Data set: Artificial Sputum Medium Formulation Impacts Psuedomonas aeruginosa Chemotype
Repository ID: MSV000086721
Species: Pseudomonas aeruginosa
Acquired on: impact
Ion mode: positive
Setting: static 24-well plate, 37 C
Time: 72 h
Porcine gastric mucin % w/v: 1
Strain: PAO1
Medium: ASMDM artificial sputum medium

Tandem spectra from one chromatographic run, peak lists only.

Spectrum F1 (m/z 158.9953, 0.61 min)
82.9957:53
95.0103:108
96.9956:68
98.9740:1000
115.0525:46
120.0829:62
123.0896:48
125.0680:45
131.0499:57

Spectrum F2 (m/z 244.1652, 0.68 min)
82.9993:37
101.0127:35
103.0541:115
117.0535:46
119.0191:67
120.0801:1000
121.0828:78
124.0245:32
127.0497:303
131.0476:44
135.0691:35
143.0174:51
145.0088:32
166.0849:140

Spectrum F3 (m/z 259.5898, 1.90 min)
70.0643:37
84.0822:68
86.0969:63
98.9746:1000
99.9777:57
102.9662:39
116.9857:119
120.0805:45
140.0004:62
142.0522:46
142.9562:59
157.9826:35
158.9958:213
177.0058:75

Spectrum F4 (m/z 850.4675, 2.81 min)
213.1229:886
214.1270:156
341.1462:388
426.2362:175
454.2288:632
455.2335:135
525.2660:333
621.3281:122
638.3497:1000
639.3552:372
640.3553:130
666.3463:331
667.3485:124
850.4681:353

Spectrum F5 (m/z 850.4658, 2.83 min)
213.1231:1000
341.1451:413
426.2329:137
454.2296:530
455.2351:226
508.2419:110
525.2673:351
526.2717:96
610.3575:100
621.3259:105
638.3510:880
639.3544:322
666.3467:252
850.4674:294

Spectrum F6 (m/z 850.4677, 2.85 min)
213.1223:905
214.1272:153
227.1029:128
341.1457:365
358.1766:104
426.2378:266
454.2304:644
455.2348:115
525.2672:366
621.3255:145
638.3527:1000
639.3566:301
666.3442:287
850.4674:376

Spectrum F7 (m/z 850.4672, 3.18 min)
213.1231:719
341.1458:366
426.2376:230
454.2283:807
508.2390:116
525.2667:375
526.2737:142
610.3549:136
621.3267:117
638.3491:1000
639.3545:291
640.3602:123
666.3463:306
850.4702:406

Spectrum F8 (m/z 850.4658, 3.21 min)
213.1228:870
214.1265:151
341.1446:265
426.2375:141
454.2284:423
455.2331:103
525.2682:343
610.3534:117
621.3257:115
638.3503:1000
639.3548:347
666.3451:268
667.3483:133
850.4673:226

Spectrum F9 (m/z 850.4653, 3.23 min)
213.1235:1000
214.1257:96
227.1011:114
341.1452:304
426.2342:183
454.2293:592
525.2660:266
610.3612:105
621.3298:101
638.3499:953
639.3530:202
666.3459:292
667.3491:101
850.4648:235

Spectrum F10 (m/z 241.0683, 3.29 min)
95.0847:32
98.9753:1000
99.9795:63
104.0477:31
116.9855:128
140.0013:55
158.9523:49
158.9738:41
158.9953:135
182.0958:32
182.9614:35
191.0450:42
198.0663:39
221.0671:92

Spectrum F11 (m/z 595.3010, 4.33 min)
186.0924:61
225.0679:118
238.0847:80
245.0811:62
310.1085:483
420.1817:122
464.2093:68
505.2715:229
532.1474:66
549.2604:1000
550.2648:308
551.2616:183
593.3087:93
595.3034:466

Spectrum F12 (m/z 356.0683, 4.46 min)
144.1383:52
179.0605:203
181.0746:53
207.0545:1000
208.0577:150
219.0231:622
225.0650:113
237.0332:260
244.0403:266
253.0444:256
256.9662:88
262.0535:72
263.0133:105
274.9726:77

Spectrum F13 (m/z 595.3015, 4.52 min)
102.0606:68
149.0620:65
186.0908:59
310.1092:307
420.1830:156
421.1853:77
505.2668:59
506.2689:65
532.2586:73
549.2584:1000
550.2603:717
551.2677:73
593.3661:64
595.2960:92

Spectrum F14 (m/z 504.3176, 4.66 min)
166.1207:142
168.1382:119
172.1332:127
184.1335:118
211.0865:90
229.1448:93
240.1595:299
258.1702:956
259.1699:82
260.1870:64
314.1937:115
332.2064:540
333.2142:83
504.3179:1000

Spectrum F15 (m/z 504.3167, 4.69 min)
79.0523:122
144.0794:105
154.1221:202
240.1562:179
258.1709:1000
259.1695:145
264.0904:124
286.2073:128
318.2345:105
332.2058:412
382.1168:156
416.0095:124
486.2568:202
504.3178:345

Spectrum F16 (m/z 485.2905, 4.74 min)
158.0816:76
198.1122:75
199.1475:126
209.1321:198
210.1358:89
227.1449:187
319.2431:204
320.2445:98
337.2545:477
338.2556:189
412.2854:1000
413.2878:240
430.2958:179
470.2882:328

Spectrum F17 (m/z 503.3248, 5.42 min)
242.1537:69
243.1558:23
244.1684:1000
245.1719:159
260.1634:752
261.1669:133

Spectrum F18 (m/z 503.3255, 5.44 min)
242.1531:53
244.1685:1000
245.1722:153
260.1634:741
261.1665:126

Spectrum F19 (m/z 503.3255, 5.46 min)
210.0770:35
242.1552:30
244.1691:1000
245.1728:155
260.1633:831
261.1675:131

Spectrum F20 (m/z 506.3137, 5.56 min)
182.0846:97
197.0718:58
210.0787:438
211.0833:99
212.0932:142
236.0920:108
250.1114:157
295.2281:90
421.2153:56
449.2451:85
450.2443:45
491.2893:107
492.2961:52
506.3132:1000

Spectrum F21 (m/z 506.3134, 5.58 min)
121.0999:40
197.0723:79
210.0786:469
211.0840:85
212.0947:195
213.0976:40
236.0963:197
250.1110:70
260.1620:47
277.2138:79
295.2273:67
449.2436:105
491.2936:71
506.3131:1000

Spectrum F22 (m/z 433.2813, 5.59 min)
135.1160:56
136.0605:667
137.0447:1000
139.0501:222
145.0750:57
159.0670:59
211.0831:52
258.1140:56
261.1721:54
300.1989:54
316.1212:54
414.3016:51
415.2733:201
416.2762:81

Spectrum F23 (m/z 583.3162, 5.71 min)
268.0959:237
269.1000:41
270.1847:1000
271.1880:194
314.1399:57
336.1228:25

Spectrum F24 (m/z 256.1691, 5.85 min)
146.0593:210
159.0671:1000
168.0808:73
172.0749:379
174.0550:59
175.0623:363
184.0753:465
185.0819:340
186.0542:805
186.0901:138
200.0708:96
201.0762:55
202.0850:69
256.1682:737

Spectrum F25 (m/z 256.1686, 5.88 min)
130.0633:61
146.0597:167
158.0604:82
159.0672:1000
172.0755:414
173.0816:63
174.0533:91
175.0618:357
184.0751:500
185.0816:346
186.0539:799
186.0890:69
188.0701:115
256.1683:855

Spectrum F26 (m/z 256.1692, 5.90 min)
146.0598:86
159.0672:1000
160.0771:64
168.0806:61
172.0751:304
173.0821:80
175.0625:246
184.0747:516
185.0826:348
186.0540:512
186.0907:100
188.0704:82
200.0694:47
256.1687:587

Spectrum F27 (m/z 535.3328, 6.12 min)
268.1693:1000
269.1731:146
270.1853:311
271.1887:49
490.1432:28

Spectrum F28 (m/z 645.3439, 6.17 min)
120.0797:63
169.0466:55
183.0996:135
199.0629:48
315.1033:323
329.1558:60
335.2174:45
353.2295:259
354.2337:58
393.2680:50
475.2149:110
499.2922:115
631.3728:69
645.3454:1000

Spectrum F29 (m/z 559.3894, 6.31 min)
270.1846:318
271.1888:102
272.2005:1000
273.2035:192
274.2064:26
288.1953:936
289.1983:220
290.2018:21
292.1668:57
294.1838:43

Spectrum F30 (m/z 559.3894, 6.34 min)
270.1847:393
271.1875:114
272.2005:1000
273.2044:190
288.1955:874
289.1988:173
290.2033:24
292.1683:73
294.1843:34

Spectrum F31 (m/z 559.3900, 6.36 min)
236.0953:25
270.1855:371
271.1882:97
272.2009:1000
273.2039:171
288.1957:898
289.1987:205
292.1664:259
293.1725:55
294.1833:159
295.1866:26
310.1792:20

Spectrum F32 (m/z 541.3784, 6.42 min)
184.0749:27
236.0957:21
244.1683:21
270.1855:987
271.1906:253
272.2013:1000
273.2045:141
274.2092:37

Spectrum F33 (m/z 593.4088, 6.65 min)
185.0833:88
296.2004:1000
297.2039:273
298.2158:719
299.2201:131

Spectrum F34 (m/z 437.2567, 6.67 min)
71.0839:110
73.0315:64
77.0066:105
104.9996:352
129.0539:1000
146.9832:60
147.0652:105
176.1080:58
179.0365:116
188.9183:91
195.1094:60
298.0875:74
384.6949:62
389.6734:65

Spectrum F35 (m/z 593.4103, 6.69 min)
296.2004:436
297.2053:57
298.2165:1000
299.2192:226
300.2269:23

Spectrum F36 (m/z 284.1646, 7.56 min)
146.0593:244
147.0647:151
158.0589:86
174.0559:581
175.0620:795
186.0528:1000
187.0569:180
188.0700:264
189.0760:99
199.0635:193
200.0685:212
202.0849:116
213.0768:102
284.1627:735

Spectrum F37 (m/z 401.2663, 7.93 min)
95.0848:41
101.0949:37
109.1002:37
130.1009:40
145.1019:41
155.0406:42
188.9271:41
213.0874:41
236.0932:41
311.2993:44
329.1314:38
399.2662:107
399.3075:65
401.2668:1000

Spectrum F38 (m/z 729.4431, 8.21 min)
184.0728:130
239.1625:30
315.1054:171
316.1093:30
333.1160:17
437.3251:254
438.3289:61
531.2772:104
532.2845:19
583.3796:97
584.3883:36
589.5181:15
591.5406:17
729.4417:1000

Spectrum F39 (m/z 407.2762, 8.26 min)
133.0994:71
145.1023:66
149.0243:91
159.0889:58
163.1595:58
183.1201:63
184.0740:49
211.1289:104
211.1503:66
212.0964:66
236.0934:107
237.1422:49
389.2983:53
407.2749:1000

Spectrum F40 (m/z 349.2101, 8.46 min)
107.0867:52
109.1001:72
116.0752:104
135.1182:135
136.0633:53
139.1114:56
162.0895:52
178.0896:70
179.1040:53
197.0756:53
239.2389:108
264.2697:59
323.7314:63
349.2103:1000

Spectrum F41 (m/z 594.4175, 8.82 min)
206.1227:31
210.0782:88
211.0859:89
212.0811:31
236.0971:30
282.1429:52
310.3086:61
311.3127:44
327.3398:58
575.4104:30
579.4011:36
580.3973:56
592.3995:43
594.4170:1000

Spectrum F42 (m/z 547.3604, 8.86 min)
95.0830:30
117.0694:28
171.0758:37
197.0735:29
232.0633:44
232.0890:36
238.1115:31
277.1393:37
343.0728:30
403.2447:52
515.8203:31
545.3459:77
545.3976:36
547.3582:1000

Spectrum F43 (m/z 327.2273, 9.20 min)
86.1011:216
136.8941:211
144.1437:457
152.0831:241
183.0618:226
186.2207:1000
187.2242:492
188.0692:241
209.1257:211
268.1280:221
268.2690:553
284.2960:990
285.3013:955
327.2251:663

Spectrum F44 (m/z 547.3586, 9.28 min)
211.0936:69
233.1114:272
234.1172:85
288.1937:68
307.1886:78
325.2004:59
375.2088:65
377.1866:89
387.2494:87
405.2592:236
406.2610:97
433.2476:81
545.3418:95
547.3580:1000

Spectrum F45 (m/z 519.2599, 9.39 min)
125.1020:29
126.0522:21
147.1144:21
160.1052:27
165.1602:35
211.1627:25
260.1651:113
261.1712:24
333.2784:21
463.3015:29
501.3784:32
517.2438:23
517.4329:39
519.2597:1000

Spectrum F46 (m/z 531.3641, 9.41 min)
82.0717:20
97.0999:22
184.0762:21
191.0773:23
195.1001:26
236.0970:21
251.1264:41
270.1874:21
307.1094:46
340.1567:21
363.1752:46
419.2355:28
529.4148:26
531.3631:1000

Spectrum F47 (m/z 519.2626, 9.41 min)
85.1013:25
151.0804:22
159.0650:27
193.0429:21
201.1064:38
226.0727:31
227.1290:19
246.9446:19
260.1638:77
261.1642:36
297.1735:20
308.1114:31
485.2885:26
519.2607:1000

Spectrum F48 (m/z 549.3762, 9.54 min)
237.1457:44
264.2718:89
278.2848:37
282.2815:35
288.2000:43
291.2358:27
298.3449:46
335.2190:174
336.2186:32
353.2335:31
379.2424:143
407.2780:189
408.2766:72
549.3757:1000

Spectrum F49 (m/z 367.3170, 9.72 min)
69.0684:137
85.0999:154
109.1014:114
123.1230:142
125.0203:109
151.0705:122
155.0694:114
182.0867:122
210.0799:122
232.0587:205
277.2493:122
279.1242:124
282.1864:109
367.3151:1000

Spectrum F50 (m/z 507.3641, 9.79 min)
86.0977:94
125.0975:82
134.0386:80
143.1092:65
151.0880:82
190.1642:65
195.1024:65
206.0848:82
270.1896:79
282.2282:68
313.2722:111
469.3585:82
505.3550:102
507.3647:1000

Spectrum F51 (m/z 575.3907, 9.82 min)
132.0931:78
233.1120:327
261.1462:75
335.2187:127
377.1878:94
388.2508:93
405.2603:170
419.1958:135
433.2920:193
434.2991:81
475.2670:79
519.2626:283
520.2701:86
575.3922:1000

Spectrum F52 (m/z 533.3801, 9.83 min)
195.0969:54
307.1086:104
361.1917:28
363.1726:169
364.1757:49
377.1851:52
419.2341:98
433.2487:31
475.2559:27
475.2965:31
495.2577:30
495.2962:43
531.3688:31
533.3811:1000

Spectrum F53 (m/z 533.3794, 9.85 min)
125.1024:72
195.0959:66
307.1087:158
361.1907:61
363.1711:384
364.1747:57
417.2527:140
419.2324:198
475.2948:58
495.2993:393
496.3010:88
531.3542:67
531.3802:107
533.3801:1000

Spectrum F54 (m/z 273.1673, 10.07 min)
144.0435:45
145.0921:49
159.0664:206
160.0680:52
160.0813:86
172.0775:86
174.0547:43
175.0629:111
188.0713:43
188.0907:40
189.0753:51
202.0848:46
232.0621:137
273.1666:1000

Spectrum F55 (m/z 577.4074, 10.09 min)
193.1181:40
237.1445:63
335.2190:95
363.2501:63
364.2605:27
379.2459:25
407.2760:305
408.2825:100
435.3110:98
436.3100:25
519.2520:33
575.4147:49
575.5075:72
577.4066:1000

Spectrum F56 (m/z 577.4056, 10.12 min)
81.0686:43
95.0831:70
211.1337:59
260.1694:42
265.1792:68
294.1827:73
335.2229:55
363.2457:110
408.2863:52
435.3080:294
436.3138:98
575.4074:85
575.5010:105
577.4056:1000

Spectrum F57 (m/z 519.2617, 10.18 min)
255.1167:31
258.1519:70
259.1456:25
260.1641:36
268.1715:31
307.1082:24
308.1088:49
332.2711:25
363.1732:69
364.1776:50
420.2396:56
517.3547:28
517.3800:29
519.2615:1000

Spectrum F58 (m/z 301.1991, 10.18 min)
97.1015:53
133.1093:53
150.1015:45
161.1168:90
173.1373:48
179.1081:57
186.0538:50
214.0811:45
240.2353:46
284.1101:45
284.1662:111
301.1989:1000

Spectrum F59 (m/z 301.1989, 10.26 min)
130.0754:48
163.0470:49
175.0647:131
186.0557:59
187.0664:52
240.2323:155
255.1532:111
284.0916:57
285.2230:48
301.1980:1000

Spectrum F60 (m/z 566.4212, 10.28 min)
109.1005:37
132.0422:39
158.0588:43
260.1654:206
281.2956:37
282.2799:131
284.1647:76
286.1795:1000
287.1854:185
288.1948:146
304.1923:155
305.1934:54
310.3125:132
566.4283:119
